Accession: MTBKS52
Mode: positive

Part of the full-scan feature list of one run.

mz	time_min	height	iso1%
175.948	17.90	2.6e1	-
127.967	17.90	1.8e1	-
156.966	17.91	5.0e1	-
304.890	17.91	4.2e1	-
117.936	17.91	3.8e1	-
363.783	17.91	3.0e1	-
277.866	17.91	2.1e1	-
176.966	17.91	1.8e1	-
321.888	17.91	1.3e1	-
467.744	17.91	1.2e1	-
110.519	17.92	4.3e1	-
410.781	17.92	2.1e1	-
454.764	17.92	1.6e1	-
139.961	17.93	5.8e1	-
171.991	17.93	5.8e1	-
453.783	17.93	4.9e1	-
109.020	17.93	1.8e1	-
287.887	17.94	5.9e1	-
144.983	17.94	3.7e1	-
412.763	17.94	2.3e1	-
185.917	17.94	2.2e1	-
169.979	17.95	4.6e1	-
350.862	17.95	3.0e1	-
131.972	17.95	1.7e1	-
338.833	17.96	4.6e1	-
125.468	17.96	2.7e1	-
136.460	17.96	1.9e1	-
576.656	17.96	1.5e1	-
342.852	17.96	1.1e1	-
309.838	17.97	3.5e1	-
410.771	17.97	3.1e1	-
387.822	17.97	2.8e1	-
134.474	17.97	2.3e1	-
127.454	17.97	1.9e1	-
210.922	17.98	5.3e1	-
537.707	17.98	1.8e1	-
422.772	17.98	1.5e1	-
108.961	17.98	1.4e1	-
338.842	17.99	5.4e1	-
305.868	17.99	5.3e1	-
455.760	17.99	3.6e1	-
144.978	17.99	3.6e1	-
451.781	17.99	2.9e1	-
223.907	17.99	2.4e1	-
148.975	17.99	1.3e1	-
583.702	17.99	1.2e1	-
139.967	17.99	6.1e1	-
310.844	17.99	5.2e1	-
531.743	17.99	2.0e1	-
249.384	18.00	2.5e1	-
256.891	18.00	2.1e1	-
386.828	18.01	4.0e1	-
249.389	18.01	2.7e1	-
457.760	18.01	1.8e1	-
306.857	18.01	1.7e1	-
322.349	18.01	1.1e1	-
100.012	18.01	7.8e0	-
578.654	18.02	2.8e1	-
263.842	18.02	1.4e1	-
638.598	18.02	9.1e0	-
502.733	18.03	1.9e1	-
140.954	18.03	1.8e1	-
537.697	18.03	1.6e1	-
509.713	18.03	8.1e0	-
133.971	18.04	2.5e1	-
332.866	18.04	1.6e1	-
225.901	18.04	1.5e1	-
414.745	18.05	6.0e1	-
225.894	18.05	1.7e1	-
339.833	18.05	1.6e1	-
408.785	18.05	3.6e1	-
127.458	18.05	2.1e1	-
503.752	18.05	2.1e1	-
363.787	18.05	1.9e1	-
195.922	18.05	1.7e1	-
105.955	18.05	9.2e0	-
369.751	18.06	1.4e1	-
574.667	18.06	1.2e1	-
145.931	18.07	4.2e1	-
236.946	18.07	2.6e1	-
340.837	18.07	1.3e1	-
308.853	18.07	1.3e1	-
153.944	18.08	2.6e1	-
183.985	18.08	1.9e1	-
144.933	18.08	1.8e1	-
492.715	18.08	1.0e1	-
139.965	18.09	6.4e1	-
410.768	18.09	3.1e1	-
131.971	18.09	2.0e1	-
151.943	18.09	1.1e1	-
293.844	18.10	6.2e1	-
165.446	18.10	5.1e1	-
375.801	18.10	1.3e1	-
109.018	18.11	1.1e1	-
143.958	18.12	4.3e1	-
455.762	18.12	1.9e1	-
490.723	18.12	1.6e1	-
115.963	18.13	4.1e1	-
363.792	18.13	3.3e1	-
146.974	18.13	1.4e1	-
